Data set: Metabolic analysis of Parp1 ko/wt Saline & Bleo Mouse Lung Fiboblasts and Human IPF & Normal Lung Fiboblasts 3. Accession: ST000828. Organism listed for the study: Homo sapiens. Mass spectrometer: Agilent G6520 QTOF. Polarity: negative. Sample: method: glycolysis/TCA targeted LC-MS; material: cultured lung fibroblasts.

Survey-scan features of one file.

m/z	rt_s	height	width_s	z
208.072	1457	7.8e2	10	-
171.137	1457	7.0e2	26	-
305.022	1457	6.9e2	29	-
263.049	1457	5.8e2	24	-
314.906	1458	1.0e3	41	-
177.039	1459	6.0e2	10	-
284.265	1460	7.6e2	14	-
119.135	1462	1.1e3	17	-
132.937	1463	8.9e2	85	-
192.954	1463	6.8e2	38	-
1010.021	1463	6.4e2	37	-
214.911	1463	6.3e2	25	-
176.984	1465	8.9e2	15	-
856.980	1466	5.6e2	66	-
191.018	1467	1.1e3	77	-
211.931	1467	5.7e2	14	-
209.931	1470	8.8e2	10	-
134.892	1470	6.6e2	39	-
173.076	1471	7.1e2	37	-
288.908	1472	1.6e3	206	-
270.935	1472	7.2e2	19	-
311.905	1472	5.7e2	18	-
257.817	1473	6.2e2	34	-
755.983	1474	9.4e2	68	-
248.971	1474	8.7e2	14	-
325.014	1474	6.8e2	24	-
329.919	1474	5.8e2	16	-
209.064	1475	6.7e2	7	-
194.903	1476	8.3e2	6	-
260.918	1477	6.6e2	17	-
259.919	1478	9.6e2	31	-
257.924	1479	1.3e3	41	-
152.938	1479	9.2e2	20	-
143.105	1479	5.7e2	6	-
292.888	1480	1.5e3	30	-
194.940	1480	7.1e2	19	-
983.992	1481	1.0e3	15	-
276.929	1481	7.9e2	9	-
335.900	1481	7.8e2	58	-
332.913	1482	1.2e3	31	-
176.982	1482	6.9e2	12	-
982.401	1482	5.9e2	7	-
1008.005	1482	5.9e2	23	-
1042.031	1483	1.0e3	8	-
329.926	1483	5.8e2	8	-
233.923	1485	1.1e3	38	-
193.052	1486	9.2e2	7	-
1177.235	1486	6.6e2	21	-
116.969	1487	8.3e2	44	-
230.915	1487	7.4e2	16	-
396.862	1487	6.3e2	75	-
234.922	1488	1.1e3	17	-
292.892	1488	1.1e3	16	-
276.933	1488	8.7e2	13	-
581.954	1488	6.5e2	38	-
255.822	1488	6.3e2	60	-
176.044	1490	1.0e3	76	-
310.900	1491	9.0e2	51	-
337.898	1491	6.6e2	17	-
285.098	1492	1.4e3	49	-
959.982	1493	1.5e3	32	-
234.924	1493	1.2e3	7	-
311.910	1493	7.5e2	32	-
115.075	1493	7.1e2	56	-
241.216	1493	5.8e2	16	-
270.932	1494	5.9e2	5	-
263.053	1496	6.2e2	16	-
214.913	1497	7.1e2	22	-
257.819	1499	6.6e2	45	-
329.924	1499	6.2e2	14	-
827.981	1500	1.2e3	22	-
276.930	1500	9.7e2	25	-
176.982	1500	8.1e2	33	-
882.024	1500	6.6e2	120	-
380.906	1500	6.2e2	14	-
1008.004	1500	5.6e2	11	-
984.006	1501	1.3e3	45	-
246.888	1503	9.9e2	15	-
259.918	1503	7.0e2	8	-
325.017	1503	6.0e2	39	-
186.975	1504	7.0e2	51	-
248.043	1504	6.7e2	19	-
260.919	1504	6.7e2	16	-
440.870	1505	6.0e2	15	-
254.959	1505	5.9e2	8	-
194.905	1506	8.9e2	18	-
193.053	1506	8.8e2	17	-
337.895	1506	6.8e2	13	-
194.937	1506	6.2e2	13	-
332.912	1507	1.3e3	6	-
192.955	1507	6.1e2	9	-
1080.011	1508	6.6e2	48	-
248.974	1509	8.5e2	28	-
1063.022	1509	8.1e2	147	-
155.946	1510	1.6e3	186	-
257.923	1512	1.3e3	6	-
984.014	1512	1.0e3	12	-
171.138	1512	6.0e2	47	-
709.942	1512	6.0e2	23	-
171.100	1515	5.9e2	23	-
314.906	1516	1.2e3	78	-
116.969	1516	7.3e2	19	-
260.922	1516	6.4e2	6	-
284.267	1517	7.3e2	72	-
234.923	1518	1.0e3	13	-
121.028	1518	6.8e2	11	-
338.991	1518	6.7e2	11	-
1005.971	1519	7.3e2	84	-
173.077	1519	6.5e2	35	-
249.038	1520	1.6e3	12	-
310.900	1520	8.9e2	39	-
134.893	1520	7.7e2	66	-
856.984	1520	5.6e2	11	-
337.895	1521	7.5e2	10	-
143.106	1521	6.6e2	40	-
248.969	1522	6.4e2	4	-
256.235	1523	1.0e3	131	-
246.891	1523	7.9e2	21	-
263.050	1523	7.2e2	30	-
305.022	1523	5.6e2	30	-
959.981	1524	1.2e3	34	-
332.914	1524	1.1e3	75	-
306.075	1525	1.1e3	119	-
329.921	1525	6.5e2	22	-
248.042	1526	6.5e2	43	-
156.944	1527	1.2e3	89	-
194.938	1527	6.9e2	16	-
325.013	1530	5.7e2	13	-
209.934	1531	1.0e3	39	-
152.937	1531	6.5e2	29	-
233.923	1532	1.4e3	106	-
260.917	1532	9.3e2	26	-
194.904	1532	8.3e2	15	-
285.097	1533	1.0e3	10	-
331.916	1533	7.5e2	70	-
121.032	1533	6.1e2	13	-
270.934	1533	6.0e2	4	-
176.043	1534	9.9e2	8	-
248.971	1534	6.3e2	30	-
234.920	1535	1.1e3	11	-
192.956	1535	7.4e2	40	-
856.985	1535	6.1e2	13	-
311.908	1536	6.0e2	18	-
338.995	1537	6.4e2	10	-
299.006	1538	6.1e2	37	-
292.890	1539	1.4e3	43	-
755.980	1539	8.5e2	68	-
287.911	1540	8.1e2	112	-
209.933	1541	1.0e3	38	-
116.973	1542	8.5e2	12	-
246.889	1542	7.2e2	61	-
194.905	1545	6.2e2	10	-
305.020	1546	7.6e2	9	-
261.057	1547	1.6e3	217	-
193.055	1547	9.7e2	15	-
281.247	1548	7.0e2	11	-
1007.997	1548	6.3e2	74	-
982.646	1548	6.0e2	9	-
978.975	1550	7.2e2	179	-
337.897	1551	7.3e2	52	-
223.021	1551	5.8e2	14	-
234.922	1553	1.1e3	19	-
259.920	1553	1.1e3	103	-
996.287	1553	8.7e2	8	-
116.968	1553	8.5e2	22	-
329.920	1553	6.4e2	38	-
581.956	1553	5.9e2	22	-
866.004	1553	5.7e2	62	-
292.890	1554	1.6e3	17	-
314.908	1554	1.1e3	15	-
156.942	1555	1.0e3	5	-
313.906	1555	7.5e2	124	-
257.924	1556	1.2e3	71	-
255.819	1556	6.4e2	32	-
171.101	1558	7.2e2	30	-
335.899	1558	7.2e2	14	-
396.862	1559	6.4e2	39	-
208.070	1560	8.3e2	53	-
143.107	1560	6.0e2	18	-
211.930	1561	6.6e2	45	-
581.959	1561	6.0e2	10	-
171.138	1562	6.4e2	9	-
325.017	1564	5.7e2	22	-
909.057	1564	5.6e2	29	-
335.898	1566	6.9e2	22	-
176.983	1566	6.6e2	37	-
982.308	1566	6.0e2	7	-
331.915	1567	5.8e2	7	-
257.819	1568	5.9e2	27	-
292.892	1569	1.3e3	5	-
191.019	1569	7.9e2	23	-
260.917	1570	5.8e2	19	-
132.937	1571	5.8e2	29	-
248.043	1572	6.1e2	16	-
156.944	1573	1.0e3	47	-
306.072	1574	9.1e2	5	-
314.904	1576	1.0e3	19	-
310.902	1576	8.1e2	10	-
186.972	1577	7.7e2	6	-
116.969	1577	7.6e2	10	-
